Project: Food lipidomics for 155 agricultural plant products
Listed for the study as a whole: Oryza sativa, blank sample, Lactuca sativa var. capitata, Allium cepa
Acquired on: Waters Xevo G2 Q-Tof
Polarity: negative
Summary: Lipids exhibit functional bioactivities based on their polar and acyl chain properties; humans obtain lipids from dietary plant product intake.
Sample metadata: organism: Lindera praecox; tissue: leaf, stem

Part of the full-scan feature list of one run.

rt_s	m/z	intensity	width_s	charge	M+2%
473	639.571	3.6e3	6	1	-
473	927.812	1.4e3	8	1	-
474	176.840	1.2e3	3	-	-
474	180.837	9.1e2	2	-	-
478	100.933	1.1e3	7	-	-
479	695.460	9.0e2	4	-	-
480	176.843	1.1e3	14	-	-
482	671.460	9.9e2	14	-	-
486	176.846	9.1e2	4	-	-
490	919.780	1.4e3	2	-	-
491	919.773	1.2e3	4	1	53
491	583.507	1.1e3	4	-	-
496	583.504	9.0e2	3	-	-
496	176.843	1.1e3	16	-	-
496	672.460	8.5e2	1	-	-
504	176.843	1.1e3	3	-	-
505	158.974	1.2e3	10	-	-
506	109.039	1.1e3	4	-	-
509	671.464	8.8e2	15	-	-
513	180.837	1.0e3	10	-	-
516	947.804	2.3e3	4	1	-
519	109.039	9.7e2	1	-	-
522	180.839	9.1e2	6	-	-
525	100.931	8.9e2	4	-	-
526	947.787	1.4e3	5	-	-
528	946.778	1.5e3	4	-	-
528	100.932	9.4e2	2	-	-
532	178.841	1.8e3	31	-	-
533	100.933	1.2e3	11	-	-
538	176.841	9.1e2	2	-	-
539	180.839	8.4e2	15	-	-
541	975.838	1.5e3	5	-	-
541	178.840	1.7e3	5	-	-
542	976.833	1.5e3	4	-	-
543	976.849	1.1e3	4	-	-
543	197.811	1.2e3	1	-	-
544	100.934	1.1e3	8	1	-
546	671.460	9.5e2	6	-	-
546	180.838	8.8e2	3	-	-
550	975.832	1.4e3	4	-	-
550	180.840	8.9e2	2	-	-
551	158.978	1.0e3	5	-	-
556	974.805	2.1e3	7	-	-
557	975.814	1.5e3	3	-	-
559	158.975	9.0e2	8	-	-
559	671.461	8.8e2	6	1	-
562	1073.870	8.4e2	5	-	-
565	158.976	8.3e2	6	-	-
566	176.844	1.2e3	25	-	-
570	176.840	1.2e3	2	-	-
576	180.842	1.0e3	5	-	-
581	176.843	1.1e3	28	-	-
584	180.837	8.6e2	2	-	-
585	1002.841	1.4e3	7	-	-
585	1003.861	1.1e3	12	-	-
585	823.794	1.0e3	3	1	16
585	158.973	9.9e2	4	-	-
586	1003.838	1.1e3	7	-	-
589	180.840	9.2e2	10	-	-
589	109.040	8.5e2	5	-	-
596	299.198	8.8e2	2	-	-
602	158.975	1.0e3	3	1	-
605	180.839	9.6e2	6	-	-
606	176.844	1.0e3	2	-	-
609	176.844	1.3e3	3	-	-
614	851.820	1.1e3	3	1	-
615	109.039	1.0e3	2	-	-
616	1129.952	8.8e2	1	-	-
621	158.974	9.7e2	3	-	-
626	180.839	8.4e2	2	-	-
626	158.976	8.5e2	3	-	-
634	158.973	8.5e2	2	-	-
640	879.851	1.6e3	2	-	-
640	880.866	1.1e3	2	-	-
642	879.861	1.3e3	4	-	-
647	180.839	9.0e2	11	-	-
647	100.931	1.6e3	2	-	-
660	299.201	1.1e3	4	-	-
669	176.843	1.5e3	21	-	-
670	180.839	9.1e2	6	-	-
673	178.841	2.0e3	174	-	-
682	176.843	1.1e3	13	-	-
684	100.933	1.2e3	2	-	-
685	180.842	1.0e3	3	-	-
686	176.844	1.1e3	2	-	-
687	180.838	9.6e2	8	-	-
688	158.975	9.8e2	2	-	-
697	180.840	1.1e3	2	-	-
699	176.842	1.4e3	14	-	-
706	180.841	9.1e2	7	-	-
706	100.933	1.0e3	3	-	-
708	158.971	1.1e3	2	-	-
710	109.040	8.3e2	2	-	-
721	109.039	1.1e3	2	-	-
723	100.932	9.2e2	8	-	-
728	180.841	8.4e2	2	-	-
736	176.843	1.3e3	20	-	-
742	158.975	8.6e2	1	-	-
752	100.933	1.0e3	5	-	-
753	180.838	1.1e3	5	-	-
753	176.841	1.2e3	2	-	-
760	109.039	8.4e2	2	-	-
764	180.838	9.5e2	10	-	-
766	671.465	1.1e3	6	-	-
778	180.839	9.1e2	9	-	-
780	180.837	1.1e3	5	-	-
782	176.843	1.3e3	34	-	-
783	178.841	2.2e3	36	-	-
787	180.838	1.0e3	4	-	-
791	178.842	1.9e3	7	-	-
796	180.840	9.3e2	10	-	-
816	132.868	1.1e3	3	-	-
821	176.843	1.0e3	5	-	-
833	176.844	8.4e2	7	-	-
848	176.842	1.0e3	5	-	-
855	176.842	9.7e2	8	-	-
856	178.842	1.6e3	12	-	-
